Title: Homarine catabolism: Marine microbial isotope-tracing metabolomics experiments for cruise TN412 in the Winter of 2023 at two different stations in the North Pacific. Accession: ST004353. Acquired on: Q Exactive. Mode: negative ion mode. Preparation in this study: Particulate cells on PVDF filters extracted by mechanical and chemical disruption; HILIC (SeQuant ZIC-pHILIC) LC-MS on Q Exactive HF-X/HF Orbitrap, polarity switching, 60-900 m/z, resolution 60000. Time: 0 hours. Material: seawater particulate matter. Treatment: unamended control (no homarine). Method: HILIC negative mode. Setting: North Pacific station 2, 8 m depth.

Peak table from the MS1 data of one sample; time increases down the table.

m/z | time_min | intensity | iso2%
188.954 | 24.51 | 7.7e4 | -
122.043 | 24.51 | 7.0e4 | -
103.029 | 24.51 | 6.7e4 | -
159.040 | 24.51 | 6.0e4 | -
215.068 | 24.51 | 4.7e4 | -
198.956 | 24.51 | 4.5e4 | -
126.019 | 24.52 | 1.7e5 | -
153.066 | 24.52 | 8.6e4 | -
172.051 | 24.52 | 8.2e4 | -
99.008 | 24.52 | 7.2e4 | -
244.084 | 24.52 | 7.1e4 | -
104.034 | 24.52 | 4.5e4 | -
100.022 | 24.52 | 4.3e4 | -
220.084 | 24.54 | 7.6e4 | -
173.977 | 24.54 | 6.4e4 | -
103.039 | 24.54 | 4.7e4 | -
136.039 | 24.54 | 4.1e4 | -
94.992 | 24.55 | 2.5e5 | -
172.976 | 24.55 | 1.3e5 | -
129.091 | 24.55 | 9.2e4 | -
185.083 | 24.55 | 5.5e4 | -
164.065 | 24.55 | 4.9e4 | -
215.009 | 24.55 | 4.4e4 | -
121.028 | 24.57 | 1.4e5 | -
214.081 | 24.57 | 1.1e5 | -
214.933 | 24.57 | 7.1e4 | -
85.998 | 24.57 | 3.9e4 | -
100.003 | 24.58 | 3.8e5 | -
171.040 | 24.58 | 9.1e4 | -
141.001 | 24.58 | 9.0e4 | -
106.016 | 24.58 | 7.6e4 | -
87.027 | 24.58 | 7.3e4 | -
63.999 | 24.58 | 6.8e4 | -
185.046 | 24.58 | 6.7e4 | -
219.052 | 24.58 | 6.7e4 | -
126.066 | 24.58 | 6.6e4 | -
114.030 | 24.58 | 5.4e4 | -
169.025 | 24.58 | 5.4e4 | -
103.014 | 24.58 | 5.3e4 | -
197.068 | 24.58 | 4.5e4 | -
235.083 | 24.58 | 4.2e4 | -
166.025 | 24.60 | 1.0e5 | -
168.077 | 24.60 | 8.5e4 | -
280.906 | 24.60 | 6.2e4 | -
176.065 | 24.60 | 5.7e4 | -
96.959 | 24.60 | 4.5e4 | -
204.077 | 24.60 | 3.9e4 | -
96.987 | 24.61 | 3.2e5 | -
238.949 | 24.61 | 8.4e4 | -
164.057 | 24.61 | 4.9e4 | -
216.052 | 24.63 | 5.3e4 | -
101.023 | 24.65 | 2.6e5 | -
114.985 | 24.65 | 1.2e5 | -
537.820 | 24.65 | 6.6e4 | -
61.002 | 24.66 | 2.7e5 | -
115.075 | 24.66 | 2.4e5 | -
181.958 | 24.66 | 2.1e5 | -
143.107 | 24.66 | 1.6e5 | -
89.023 | 24.66 | 1.1e5 | -
117.045 | 24.66 | 8.0e4 | -
333.880 | 24.66 | 6.2e4 | -
300.894 | 24.66 | 6.0e4 | -
100.003 | 24.68 | 3.2e5 | -
119.035 | 24.68 | 8.9e4 | -
96.044 | 24.68 | 8.6e4 | -
206.937 | 24.68 | 8.5e4 | -
239.923 | 24.68 | 8.1e4 | -
247.912 | 24.68 | 8.1e4 | -
153.049 | 24.68 | 6.5e4 | -
214.081 | 24.69 | 1.3e5 | -
196.935 | 24.69 | 1.3e5 | -
112.998 | 24.69 | 8.2e4 | -
182.955 | 24.71 | 2.3e5 | -
117.029 | 24.71 | 8.9e4 | -
259.920 | 24.71 | 8.3e4 | -
61.988 | 24.71 | 7.6e4 | -
112.022 | 24.71 | 7.4e4 | -
138.038 | 24.71 | 5.9e4 | -
179.057 | 24.72 | 2.8e5 | -
147.067 | 24.72 | 2.0e5 | -
163.050 | 24.72 | 1.3e5 | -
147.055 | 24.72 | 1.1e5 | -
108.044 | 24.72 | 9.6e4 | -
84.044 | 24.72 | 8.2e4 | -
192.077 | 24.72 | 7.5e4 | -
100.039 | 24.74 | 2.8e5 | -
190.062 | 24.74 | 1.8e5 | -
174.067 | 24.74 | 1.8e5 | -
180.077 | 24.74 | 1.2e5 | -
108.027 | 24.74 | 1.2e5 | -
141.066 | 24.74 | 1.1e5 | -
201.078 | 24.74 | 1.1e5 | -
128.045 | 24.74 | 1.1e5 | -
99.055 | 24.74 | 1.0e5 | -
126.038 | 24.74 | 9.7e4 | -
207.052 | 24.74 | 9.5e4 | -
151.025 | 24.74 | 8.2e4 | -
90.990 | 24.74 | 8.1e4 | -
163.025 | 24.74 | 5.8e4 | -
67.029 | 24.75 | 3.9e5 | -
157.015 | 24.75 | 3.3e5 | -
115.014 | 24.75 | 2.6e5 | -
80.013 | 24.75 | 1.2e5 | -
232.084 | 24.75 | 8.8e4 | -
200.057 | 24.75 | 8.5e4 | -
165.049 | 24.75 | 6.6e4 | -
262.907 | 24.77 | 4.1e5 | -
286.923 | 24.77 | 4.1e5 | -
248.927 | 24.77 | 2.3e5 | -
177.041 | 24.77 | 2.2e5 | -
71.013 | 24.77 | 1.8e5 | -
162.030 | 24.77 | 1.8e5 | -
136.014 | 24.77 | 1.7e5 | -
188.057 | 24.77 | 1.3e5 | -
195.052 | 24.77 | 1.2e5 | -
176.057 | 24.77 | 1.1e5 | -
99.007 | 24.77 | 9.2e4 | -
164.082 | 24.77 | 9.0e4 | -
135.038 | 24.77 | 8.7e4 | -
251.919 | 24.77 | 8.4e4 | -
187.062 | 24.78 | 2.8e5 | -
167.045 | 24.78 | 2.0e5 | -
210.059 | 24.78 | 1.5e5 | -
94.040 | 24.78 | 1.3e5 | -
165.030 | 24.78 | 1.3e5 | -
138.019 | 24.78 | 1.1e5 | -
142.061 | 24.78 | 9.8e4 | -
165.077 | 24.78 | 9.7e4 | -
206.057 | 24.78 | 9.2e4 | -
549.319 | 24.80 | 2.0e5 | -
239.929 | 24.80 | 1.8e5 | -
258.909 | 24.80 | 1.6e5 | -
354.892 | 24.80 | 1.2e5 | -
107.037 | 24.80 | 1.1e5 | -
96.027 | 24.80 | 8.1e4 | -
121.028 | 24.81 | 1.8e5 | -
500.816 | 24.81 | 1.3e5 | -
154.025 | 24.81 | 1.3e5 | -
101.988 | 24.81 | 1.1e5 | -
121.003 | 24.81 | 1.0e5 | -
101.034 | 24.83 | 3.0e5 | -
84.027 | 24.83 | 2.4e5 | -
247.931 | 24.83 | 1.8e5 | -
156.041 | 24.83 | 1.6e5 | -
470.838 | 24.84 | 1.9e5 | -
123.030 | 24.84 | 1.4e5 | -
87.044 | 24.86 | 2.3e5 | -
496.836 | 24.86 | 1.8e5 | -
96.019 | 24.86 | 1.8e5 | -
137.054 | 24.86 | 1.7e5 | -
61.988 | 24.88 | 4.1e5 | -
94.029 | 24.88 | 4.1e5 | -
112.003 | 24.88 | 3.5e5 | -
129.030 | 24.88 | 2.9e5 | -
124.014 | 24.88 | 2.8e5 | -
99.027 | 24.88 | 1.8e5 | -
61.115 | 24.88 | 1.8e5 | -
343.896 | 24.88 | 1.7e5 | -
139.014 | 24.88 | 1.6e5 | -
115.029 | 24.88 | 1.1e5 | -
102.055 | 24.88 | 1.0e5 | -
674.777 | 24.89 | 3.1e5 | -
727.760 | 24.89 | 3.1e5 | -
167.057 | 24.89 | 1.5e5 | -
261.918 | 24.89 | 1.3e5 | -
123.995 | 24.89 | 1.0e5 | -
569.814 | 24.91 | 1.8e5 | -
237.932 | 24.91 | 1.4e5 | -
132.019 | 24.92 | 1.8e5 | -
180.926 | 24.92 | 1.1e5 | -
123.970 | 24.94 | 3.0e5 | -
137.046 | 24.94 | 3.0e5 | -
443.853 | 24.94 | 2.6e5 | -
85.040 | 24.94 | 2.2e5 | -
87.019 | 24.94 | 1.9e5 | -
128.034 | 24.95 | 2.8e5 | -
226.898 | 24.95 | 1.3e5 | -
